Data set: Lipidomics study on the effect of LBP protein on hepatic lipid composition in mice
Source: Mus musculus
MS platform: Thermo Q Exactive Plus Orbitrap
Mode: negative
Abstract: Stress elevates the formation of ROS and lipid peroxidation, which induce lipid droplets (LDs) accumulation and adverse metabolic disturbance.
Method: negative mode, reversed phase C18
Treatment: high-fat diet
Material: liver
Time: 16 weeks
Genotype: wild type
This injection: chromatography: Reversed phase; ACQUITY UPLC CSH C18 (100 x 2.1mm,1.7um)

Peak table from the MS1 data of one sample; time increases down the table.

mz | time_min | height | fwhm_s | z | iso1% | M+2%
724.437 | 7.55 | 7.0e4 | 6 | - | - | -
225.958 | 7.55 | 5.6e4 | 21 | - | - | -
325.860 | 7.55 | 5.5e4 | 95 | - | - | -
404.927 | 7.55 | 4.9e4 | 19 | - | - | -
949.502 | 7.57 | 2.9e5 | 6 | 1 | 58 | -
656.450 | 7.57 | 1.8e5 | 7 | - | - | -
1017.487 | 7.57 | 1.4e5 | 6 | 1 | 52 | -
960.515 | 7.57 | 6.0e4 | 15 | - | - | -
503.878 | 7.57 | 6.0e4 | 138 | - | - | -
412.849 | 7.57 | 4.3e4 | 35 | - | - | -
1034.530 | 7.59 | 1.8e5 | 5 | 1 | 74 | -
505.329 | 7.59 | 1.6e5 | 29 | - | - | -
694.426 | 7.59 | 1.5e5 | 7 | - | - | -
778.506 | 7.59 | 7.4e4 | 11 | - | - | -
780.514 | 7.59 | 6.0e4 | 8 | - | - | -
215.024 | 7.59 | 5.7e4 | 29 | - | - | -
303.143 | 7.59 | 4.4e4 | 15 | - | - | -
262.767 | 7.59 | 4.3e4 | 29 | - | - | -
984.515 | 7.62 | 2.0e5 | 10 | 1 | 49 | -
886.576 | 7.62 | 8.4e4 | 10 | 1 | 49 | -
1052.503 | 7.62 | 7.9e4 | 15 | - | - | -
1103.520 | 7.62 | 7.3e4 | 7 | - | - | -
294.177 | 7.62 | 5.4e4 | 22 | - | - | -
370.884 | 7.62 | 5.3e4 | 92 | - | - | -
1044.479 | 7.62 | 5.2e4 | 7 | - | - | -
902.543 | 7.62 | 4.9e4 | 14 | - | - | -
1120.489 | 7.62 | 4.1e4 | 11 | - | - | -
225.895 | 7.62 | 3.9e4 | 145 | - | - | -
540.327 | 7.64 | 1.6e5 | 5 | - | - | -
472.831 | 7.64 | 1.3e5 | 7 | - | - | -
540.818 | 7.64 | 9.8e4 | 10 | - | - | -
390.867 | 7.64 | 9.1e4 | 7 | - | - | -
410.862 | 7.64 | 8.3e4 | 11 | - | - | -
252.776 | 7.64 | 8.1e4 | 7 | - | - | -
228.797 | 7.64 | 5.0e4 | 18 | - | - | -
361.887 | 7.64 | 4.7e4 | 27 | - | - | -
230.047 | 7.64 | 4.0e4 | 15 | - | - | -
316.873 | 7.66 | 6.4e4 | 42 | - | - | -
393.891 | 7.66 | 5.5e4 | 112 | - | - | -
907.531 | 7.68 | 1.7e5 | 8 | 1 | 66 | -
907.487 | 7.68 | 1.5e5 | 5 | 1 | 42 | -
816.513 | 7.68 | 7.5e4 | 5 | - | - | -
257.101 | 7.68 | 4.9e4 | 161 | - | - | -
403.262 | 7.68 | 4.2e4 | 21 | - | - | -
646.852 | 7.68 | 4.0e4 | 10 | - | - | -
813.534 | 7.71 | 1.3e5 | 5 | - | - | -
874.480 | 7.71 | 1.1e5 | 8 | 1 | 51 | -
1032.437 | 7.71 | 8.4e4 | 10 | 1 | 61 | -
566.900 | 7.71 | 5.3e4 | 10 | - | - | -
297.169 | 7.71 | 5.3e4 | 69 | - | - | -
443.828 | 7.71 | 4.0e4 | 10 | - | - | -
896.462 | 7.73 | 3.6e5 | 10 | 1 | 56 | 15
964.450 | 7.73 | 1.6e5 | 10 | 1 | 46 | -
700.477 | 7.73 | 7.0e4 | 10 | - | - | -
890.445 | 7.73 | 6.8e4 | 8 | 1 | 43 | -
871.544 | 7.73 | 6.4e4 | 5 | - | - | -
886.434 | 7.73 | 5.2e4 | 5 | - | - | -
906.418 | 7.73 | 4.0e4 | 7 | - | - | -
384.859 | 7.75 | 1.1e5 | 140 | - | - | -
748.509 | 7.75 | 6.5e4 | 7 | - | - | -
498.912 | 7.75 | 5.2e4 | 14 | - | - | -
219.843 | 7.78 | 4.4e4 | 115 | - | - | -
734.473 | 7.80 | 8.2e4 | 7 | - | - | -
317.949 | 7.80 | 3.8e4 | 10 | - | - | -
866.512 | 7.82 | 2.3e5 | 8 | 1 | 48 | -
934.500 | 7.82 | 1.1e5 | 7 | 1 | 61 | -
1002.491 | 7.82 | 5.2e4 | 7 | - | - | -
243.086 | 7.82 | 4.6e4 | 22 | - | - | -
832.508 | 7.85 | 1.7e5 | 14 | - | - | -
1197.448 | 7.85 | 1.2e5 | 8 | 1 | 64 | -
1077.450 | 7.85 | 9.8e4 | 11 | 1 | 78 | -
289.127 | 7.85 | 6.3e4 | 61 | - | - | -
214.378 | 7.87 | 3.7e5 | 7 | - | - | -
1129.462 | 7.87 | 3.3e5 | 7 | 1 | 50 | -
987.472 | 7.87 | 3.2e5 | 7 | 1 | 57 | -
915.472 | 7.87 | 3.1e5 | 6 | 1 | 49 | 51
1055.458 | 7.87 | 2.9e5 | 7 | 1 | 48 | -
957.437 | 7.87 | 2.4e5 | 6 | 1 | 51 | -
1025.425 | 7.87 | 2.0e5 | 6 | 1 | 54 | -
214.629 | 7.87 | 2.0e5 | 7 | - | - | -
983.458 | 7.87 | 2.0e5 | 10 | 1 | 47 | -
214.385 | 7.87 | 1.8e5 | 6 | - | - | -
1093.412 | 7.87 | 1.6e5 | 6 | 1 | 64 | -
977.462 | 7.87 | 1.5e5 | 6 | - | - | -
942.488 | 7.87 | 1.3e5 | 11 | - | - | -
341.107 | 7.87 | 1.3e5 | 15 | - | - | -
1009.467 | 7.87 | 1.2e5 | 11 | 1 | 85 | -
955.482 | 7.87 | 1.2e5 | 6 | - | - | -
1051.443 | 7.87 | 1.1e5 | 12 | - | - | -
307.034 | 7.87 | 1.0e5 | 70 | - | - | -
1191.431 | 7.87 | 9.5e4 | 6 | - | - | -
1161.397 | 7.87 | 7.7e4 | 6 | - | - | -
201.148 | 7.87 | 7.5e4 | 15 | - | - | -
486.349 | 7.87 | 6.6e4 | 42 | - | - | -
213.013 | 7.87 | 6.4e4 | 93 | - | - | -
243.060 | 7.87 | 5.8e4 | 10 | - | - | -
301.542 | 7.89 | 3.0e5 | 5 | - | - | -
999.444 | 7.89 | 1.3e5 | 6 | - | - | -
1004.512 | 7.89 | 1.1e5 | 8 | - | - | -
469.018 | 7.89 | 9.1e4 | 7 | - | - | -
1146.504 | 7.89 | 7.9e4 | 7 | - | - | -
205.023 | 7.89 | 7.2e4 | 28 | - | - | -
271.117 | 7.89 | 5.5e4 | 17 | - | - | -
211.059 | 7.89 | 4.8e4 | 19 | - | - | -
331.174 | 7.89 | 4.6e4 | 12 | - | - | -
1078.517 | 7.92 | 1.7e5 | 7 | 1 | 61 | -
864.526 | 7.92 | 1.0e5 | 8 | 1 | 80 | -
932.514 | 7.92 | 7.1e4 | 11 | - | - | -
218.639 | 7.92 | 6.6e4 | 7 | - | - | -
215.065 | 7.92 | 6.4e4 | 70 | - | - | -
447.906 | 7.92 | 3.9e4 | 19 | - | - | -
1028.502 | 7.94 | 1.7e5 | 8 | - | - | -
889.516 | 7.94 | 1.5e5 | 7 | - | - | -
814.510 | 7.94 | 1.3e5 | 10 | - | - | -
257.138 | 7.94 | 8.2e4 | 43 | - | - | -
1119.431 | 7.96 | 6.9e4 | 11 | - | - | -
271.190 | 7.96 | 6.8e4 | 29 | - | - | -
299.184 | 7.96 | 5.9e4 | 30 | - | - | -
297.169 | 7.96 | 4.6e4 | 44 | - | - | -
1087.491 | 7.98 | 3.2e5 | 8 | 1 | 51 | -
220.882 | 7.98 | 1.8e5 | 7 | - | - | -
1013.488 | 7.98 | 1.6e5 | 7 | 1 | 54 | -
1155.476 | 7.98 | 1.3e5 | 7 | - | - | -
943.490 | 7.98 | 1.3e5 | 11 | - | - | -
984.516 | 7.98 | 1.3e5 | 10 | - | - | -
1081.472 | 7.98 | 1.1e5 | 8 | - | - | -
221.133 | 7.98 | 1.0e5 | 6 | - | - | -
1052.446 | 7.98 | 7.7e4 | 10 | - | - | -
1052.502 | 7.98 | 7.1e4 | 5 | - | - | -
460.327 | 7.98 | 6.9e4 | 21 | - | - | -
228.797 | 7.98 | 5.9e4 | 10 | - | - | -
299.000 | 7.98 | 5.3e4 | 41 | - | - | -
842.511 | 8.01 | 3.4e5 | 7 | 1 | 51 | -
910.499 | 8.01 | 1.4e5 | 7 | - | - | -
239.127 | 8.01 | 6.8e4 | 40 | - | - | -
215.163 | 8.01 | 6.3e4 | 40 | - | - | -
214.143 | 8.01 | 4.9e4 | 15 | - | - | -
255.122 | 8.01 | 4.9e4 | 12 | - | - | -
1037.475 | 8.03 | 2.6e5 | 7 | - | - | -
934.435 | 8.03 | 1.1e5 | 7 | 1 | 68 | -
963.471 | 8.03 | 1.1e5 | 5 | - | - | -
208.379 | 8.03 | 9.1e4 | 5 | - | - | -
211.132 | 8.03 | 8.0e4 | 91 | - | - | -
442.891 | 8.03 | 7.8e4 | 7 | - | - | -
510.878 | 8.03 | 6.6e4 | 7 | - | - | -
214.950 | 8.03 | 6.2e4 | 77 | - | - | -
506.332 | 8.03 | 6.1e4 | 43 | - | - | -
400.906 | 8.03 | 6.0e4 | 8 | - | - | -
254.937 | 8.03 | 5.6e4 | 12 | - | - | -
959.456 | 8.03 | 4.1e4 | 8 | - | - | -
940.449 | 8.05 | 2.2e5 | 8 | 1 | 29 | -
850.481 | 8.05 | 2.1e5 | 8 | 1 | 42 | -
866.446 | 8.05 | 1.3e5 | 7 | - | - | -
891.471 | 8.05 | 1.1e5 | 5 | - | - | -
1002.422 | 8.05 | 8.3e4 | 7 | - | - | -
745.480 | 8.05 | 6.6e4 | 21 | - | - | -
269.174 | 8.05 | 4.6e4 | 8 | - | - | -
933.437 | 8.05 | 4.3e4 | 7 | - | - | -
694.426 | 8.07 | 3.0e5 | 7 | 1 | 31 | -
664.416 | 8.07 | 2.9e5 | 7 | - | - | -
921.550 | 8.07 | 1.4e5 | 12 | - | - | -
1008.436 | 8.07 | 1.0e5 | 10 | - | - | -
576.860 | 8.07 | 7.7e4 | 7 | - | - | -
592.833 | 8.07 | 7.0e4 | 6 | - | - | -
390.889 | 8.07 | 6.6e4 | 33 | - | - | -
666.837 | 8.07 | 6.5e4 | 33 | - | - | -
468.894 | 8.07 | 5.3e4 | 8 | - | - | -
332.919 | 8.07 | 5.1e4 | 8 | - | - | -
317.949 | 8.07 | 5.1e4 | 10 | - | - | -
719.483 | 8.10 | 2.2e5 | 6 | - | - | -
904.525 | 8.10 | 1.3e5 | 6 | - | - | -
747.492 | 8.10 | 9.2e4 | 8 | - | - | -
430.925 | 8.10 | 6.1e4 | 11 | - | - | -
253.106 | 8.10 | 4.4e4 | 14 | - | - | -
900.570 | 8.14 | 2.4e5 | 10 | 1 | 43 | -
1004.502 | 8.14 | 2.4e5 | 5 | - | - | -
306.935 | 8.14 | 1.8e5 | 131 | - | - | -
790.512 | 8.14 | 1.6e5 | 10 | - | - | -
995.504 | 8.14 | 1.6e5 | 5 | - | - | -
930.496 | 8.14 | 1.3e5 | 11 | 1 | 46 | -
1072.489 | 8.14 | 1.2e5 | 10 | - | - | -
270.214 | 8.14 | 7.5e4 | 40 | - | - | -
200.135 | 8.14 | 6.1e4 | 11 | - | - | -
404.879 | 8.14 | 5.9e4 | 10 | - | - | -
946.472 | 8.17 | 7.4e4 | 11 | - | - | -
215.986 | 8.17 | 6.7e4 | 50 | - | - | -
527.392 | 8.17 | 5.7e4 | 36 | - | - | -
218.980 | 8.17 | 5.6e4 | 36 | - | - | -
271.005 | 8.17 | 5.6e4 | 33 | - | - | -
255.195 | 8.17 | 5.2e4 | 59 | - | - | -
232.930 | 8.17 | 4.5e4 | 10 | - | - | -
212.639 | 8.19 | 2.9e5 | 7 | - | - | -
1048.501 | 8.19 | 2.8e5 | 7 | 1 | 45 | -
854.490 | 8.19 | 2.4e5 | 10 | 1 | 62 | -
934.517 | 8.19 | 1.8e5 | 7 | 1 | 52 | -
976.499 | 8.19 | 1.7e5 | 7 | 1 | 65 | -
1116.486 | 8.19 | 1.7e5 | 7 | - | - | -
996.484 | 8.19 | 1.7e5 | 5 | 1 | 71 | 69
212.890 | 8.19 | 1.4e5 | 7 | - | - | -
493.239 | 8.19 | 1.2e5 | 28 | - | - | -
